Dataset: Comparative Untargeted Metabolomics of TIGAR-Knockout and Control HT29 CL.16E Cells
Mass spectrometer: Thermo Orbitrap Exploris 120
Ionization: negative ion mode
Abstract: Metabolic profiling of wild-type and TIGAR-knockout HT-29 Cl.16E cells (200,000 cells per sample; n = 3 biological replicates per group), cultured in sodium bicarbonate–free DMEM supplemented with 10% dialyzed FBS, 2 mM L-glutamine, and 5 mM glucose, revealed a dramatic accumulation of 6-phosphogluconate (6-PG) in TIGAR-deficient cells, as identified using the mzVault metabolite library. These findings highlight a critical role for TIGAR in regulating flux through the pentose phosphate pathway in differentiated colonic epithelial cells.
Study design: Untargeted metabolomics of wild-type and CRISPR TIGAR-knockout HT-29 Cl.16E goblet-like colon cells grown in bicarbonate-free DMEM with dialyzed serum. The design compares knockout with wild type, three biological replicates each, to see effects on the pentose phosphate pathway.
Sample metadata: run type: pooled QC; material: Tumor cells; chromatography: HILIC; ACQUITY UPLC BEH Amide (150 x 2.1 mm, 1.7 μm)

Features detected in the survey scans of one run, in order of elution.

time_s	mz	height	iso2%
80	244.893	1.1e5	-
80	224.129	6.8e4	-
80	397.159	1.2e5	-
80	349.051	1.1e5	-
80	383.143	1.0e5	-
80	365.137	9.3e4	-
81	278.100	1.2e5	-
81	260.867	9.3e4	-
81	160.868	7.1e4	-
81	258.871	1.6e5	-
81	289.169	8.1e4	-
81	351.048	7.5e4	-
81	186.933	2.2e5	-
81	200.912	2.1e5	-
81	290.080	1.1e5	-
81	339.181	1.1e5	-
81	202.907	9.4e4	-
81	160.062	8.9e4	-
82	225.045	2.5e5	-
82	347.121	1.6e5	-
82	348.230	1.6e5	-
82	158.871	8.2e4	-
82	367.244	1.3e5	-
82	311.116	1.2e5	-
82	395.291	7.1e4	-
83	181.006	6.6e5	27
83	359.210	5.5e5	-
83	303.138	3.5e5	-
83	366.241	3.2e5	-
83	357.221	2.7e5	-
83	287.063	2.4e5	-
83	258.171	1.9e5	-
83	361.207	1.9e5	-
83	362.210	1.4e5	-
83	357.168	1.3e5	-
83	334.106	1.3e5	-
83	331.095	1.2e5	-
83	298.130	1.1e5	-
83	351.230	9.8e4	-
83	396.088	8.4e4	-
